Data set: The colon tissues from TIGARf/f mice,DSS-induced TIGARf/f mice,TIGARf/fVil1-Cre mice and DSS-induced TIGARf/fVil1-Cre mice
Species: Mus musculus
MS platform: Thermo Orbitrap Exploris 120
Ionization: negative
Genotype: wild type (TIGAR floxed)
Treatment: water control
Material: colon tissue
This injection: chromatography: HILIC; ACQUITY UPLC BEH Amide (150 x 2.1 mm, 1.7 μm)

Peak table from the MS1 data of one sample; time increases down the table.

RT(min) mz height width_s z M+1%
5.58 233.0867 1.2e5 1 - -
5.58 204.0779 1.2e5 2 - -
5.59 197.0932 1.4e5 1 - -
5.59 276.1091 1.1e5 2 - -
5.60 337.9745 4.0e5 4 - -
5.60 93.0207 2.6e5 17 - -
5.61 534.9230 5.0e5 3 - -
5.61 338.9286 4.3e5 2 - -
5.61 686.8109 4.0e5 3 1 21
5.61 408.9108 2.9e5 3 - -
5.61 355.9187 2.9e5 3 - -
5.61 784.7876 2.7e5 3 1 22
5.61 453.8962 2.4e5 3 - -
5.61 924.8332 2.4e5 3 1 23
5.61 328.9005 1.8e5 3 - -
5.61 139.9757 1.7e5 2 - -
5.61 534.8827 1.7e5 2 - -
5.61 608.9109 1.6e5 3 - -
5.61 426.8773 1.3e5 3 - -
5.61 1022.8087 1.2e5 2 - -
5.61 728.8789 8.8e5 3 1 23
5.61 826.8562 5.1e5 3 1 30
5.61 940.8065 4.3e5 2 1 23
5.61 120.0316 4.3e5 8 - -
5.61 314.9801 4.0e5 4 - -
5.61 650.8736 3.5e5 2 1 17
5.61 454.9175 3.2e5 2 - -
5.61 310.9343 2.9e5 3 - -
5.61 436.9062 2.9e5 2 - -
5.61 356.9399 2.8e5 2 - -
5.61 412.9567 2.8e5 3 - -
5.61 506.8881 2.7e5 3 - -
5.61 748.8511 2.5e5 2 - -
5.61 588.8340 2.5e5 3 - -
5.61 552.8957 2.4e5 2 - -
5.61 71.8756 2.0e5 2 - -
5.61 1038.7839 1.9e5 2 1 23
5.61 846.8283 1.6e5 2 - -
5.61 240.9522 1.6e5 2 - -
5.61 604.8655 1.6e5 3 - -
5.61 632.8611 1.5e5 2 - -
5.61 982.7408 1.5e5 3 - -
5.61 980.7424 1.5e5 3 - -
5.62 202.0788 7.8e5 3 - -
5.62 142.9753 7.0e5 3 - -
5.62 882.7653 2.9e5 3 1 24
5.62 510.9340 2.8e5 3 1 19
5.62 132.9465 1.9e5 4 - -
5.62 203.0871 1.8e5 3 - -
5.62 706.8878 1.3e5 3 - -
5.62 551.8732 1.3e5 3 - -
5.62 590.8324 1.3e5 3 - -
5.62 338.9680 6.6e5 3 1 11
5.62 187.0015 1.7e5 2 - -
5.62 494.9590 1.3e5 6 - -
5.62 649.8487 1.2e5 3 - -
5.62 964.7683 1.2e5 3 - -
5.63 670.8372 1.9e5 5 - -
5.63 768.8140 1.5e5 5 - -
5.63 810.8819 1.5e5 4 - -
5.63 866.7919 1.5e5 4 - -
5.63 322.9554 1.4e5 4 - -
5.63 159.9654 6.5e5 6 - -
5.63 101.0244 5.8e5 1 - -
5.63 516.9510 4.3e5 5 1 18
5.63 614.9280 3.9e5 5 1 19
5.63 712.9052 2.6e5 4 1 22
5.63 143.0211 1.3e5 12 - -
5.63 163.0612 1.2e5 2 - -
5.64 418.9737 8.1e5 3 1 13
5.64 495.3803 3.5e5 6 - -
5.65 223.0201 8.8e5 8 - -
5.65 467.3488 2.2e5 6 1 31
5.65 500.9769 2.0e5 3 - -
5.65 598.9541 1.7e5 3 - -
5.65 402.9997 3.6e5 8 1 13
5.65 127.0013 2.2e5 12 - -
5.65 197.0932 1.5e5 3 - -
5.65 439.3173 1.5e5 6 - -
5.65 222.0301 1.3e5 4 - -
5.65 980.7130 1.3e5 2 1 64
5.65 242.1034 1.2e5 3 - -
5.66 96.0204 2.6e5 7 - -
5.66 202.0722 2.1e5 3 - -
5.66 366.1402 1.2e5 3 - -
5.66 87.0088 7.7e5 2 - -
5.66 249.1497 2.3e5 4 1 17
5.66 426.1613 1.4e5 3 - -
5.67 71.0138 2.0e5 3 - -
5.67 154.0510 1.7e5 4 - -
5.67 173.0568 1.3e5 4 - -
5.67 204.0779 1.2e5 7 - -
5.67 125.0245 1.1e5 4 - -
5.67 119.0170 9.9e5 3 - -
5.67 244.0827 5.2e5 4 1 12
5.67 498.3547 4.2e5 5 1 32
5.67 129.0193 2.5e5 2 - -
5.67 470.3233 2.5e5 5 1 27
5.67 262.0932 1.9e5 4 - -
5.67 113.0245 1.7e5 4 - -
5.67 184.0615 1.6e5 5 - -
5.68 99.0088 2.1e5 4 - -
5.68 120.0316 3.8e5 4 - -
5.68 328.0453 1.8e5 2 - -
5.68 170.0459 1.6e5 4 - -
5.69 101.0244 7.6e5 3 1 5
5.69 75.0088 3.7e5 4 - -
5.69 129.0194 2.6e5 2 - -
5.69 154.9474 2.2e5 7 - -
5.69 196.9943 1.7e5 8 - -
5.69 88.0040 3.5e5 3 - -
5.69 169.8777 2.3e5 24 - -
5.69 170.0071 1.5e5 4 - -
5.69 174.0020 1.4e5 3 - -
5.69 442.2912 1.3e5 5 - -
5.69 102.0197 8.2e5 2 - -
5.69 158.9391 3.1e5 22 - -
5.69 186.9973 2.6e5 2 - -
5.69 111.0201 1.7e5 8 - -
5.69 314.0650 1.2e5 4 - -
5.70 116.0718 2.5e5 6 - -
5.70 83.0251 2.4e5 7 - -
5.71 143.9915 6.4e5 5 - -
5.71 162.9399 3.0e5 7 - -
5.71 172.9579 2.2e5 7 - -
5.71 116.9725 2.0e5 7 - -
5.73 305.0231 8.9e5 7 1 11
5.73 381.0086 1.2e5 6 - -
5.74 119.9471 1.2e5 5 - -
5.74 96.0203 3.1e5 3 - -
5.74 485.0030 1.3e5 7 1 20
5.74 469.0290 1.2e5 4 - -
5.75 143.9915 6.2e5 2 - -
5.75 387.0257 3.9e5 5 - -
5.75 166.0292 3.2e5 2 - -
5.75 119.0171 4.1e5 3 - -
5.75 232.9247 1.2e5 5 - -
5.76 341.0832 2.7e5 6 - -
5.76 89.0244 8.1e5 4 - -
5.76 325.0890 2.5e5 6 - -
5.76 370.0161 1.5e5 1 - -
5.77 224.9589 2.9e5 1 - -
5.77 398.1232 1.8e5 5 - -
5.77 435.0098 1.5e5 1 - -
5.77 188.0201 1.5e5 10 - -
5.77 532.9870 1.3e5 1 - -
5.77 221.9844 1.3e5 2 - -
5.77 181.9660 1.2e5 1 - -
5.77 580.9712 4.3e5 3 - -
5.77 403.1025 3.9e5 3 1 17
5.77 185.0221 3.6e5 2 - -
5.77 515.9775 1.6e5 1 - -
5.77 332.0771 1.6e5 3 - -
5.77 596.9453 1.4e5 3 - -
5.77 353.0066 1.4e5 3 - -
5.77 487.1421 1.2e5 3 - -
5.77 684.0039 2.0e5 2 - -
5.77 82.0298 1.8e5 3 - -
5.77 668.0303 1.8e5 3 - -
5.77 815.0264 1.5e5 2 - -
5.77 852.9820 1.1e5 2 - -
5.78 558.9893 4.5e5 2 1 16
5.78 543.0152 4.2e5 3 1 17
5.78 281.9967 2.4e5 3 - -
5.78 121.0297 2.2e5 2 - -
5.78 144.0301 2.0e5 4 - -
5.78 106.9809 1.6e5 2 - -
5.78 521.0333 9.3e5 2 1 17
5.78 374.0362 6.1e5 2 - -
5.78 749.0805 5.9e5 1 1 22
5.78 771.0624 5.1e5 2 1 17
5.78 396.0184 4.8e5 2 - -
5.78 624.0659 4.5e5 2 1 17
5.78 125.0044 4.2e5 3 - -
5.78 537.0071 4.2e5 2 - -
5.78 646.0478 3.5e5 2 - -
5.78 874.0949 3.3e5 1 1 26
5.78 134.8947 3.1e5 2 - -
5.78 793.0449 3.1e5 2 - -
5.78 896.0771 3.0e5 2 1 22
5.78 225.0881 2.4e5 4 - -
5.78 787.0367 2.1e5 2 - -
5.78 662.0214 1.9e5 2 - -
5.78 918.0586 1.8e5 2 - -
5.78 1021.0911 1.6e5 2 - -
5.78 411.9928 1.5e5 2 - -
5.78 539.0036 1.5e5 2 - -
5.78 912.0516 1.5e5 2 - -
5.78 999.1098 1.5e5 1 - -
5.78 194.9058 1.5e5 3 - -
5.78 80.9652 1.4e5 2 - -
5.78 137.9867 1.2e5 2 - -
5.79 202.0788 9.4e5 3 1 14
5.79 114.0560 4.5e5 1 - -
5.79 165.0193 2.3e5 2 - -
5.79 203.0872 2.1e5 3 - -
5.79 809.0187 2.1e5 2 - -
5.79 122.9759 1.8e5 2 - -
5.79 830.9996 1.6e5 2 - -
5.79 81.9531 1.6e5 2 - -
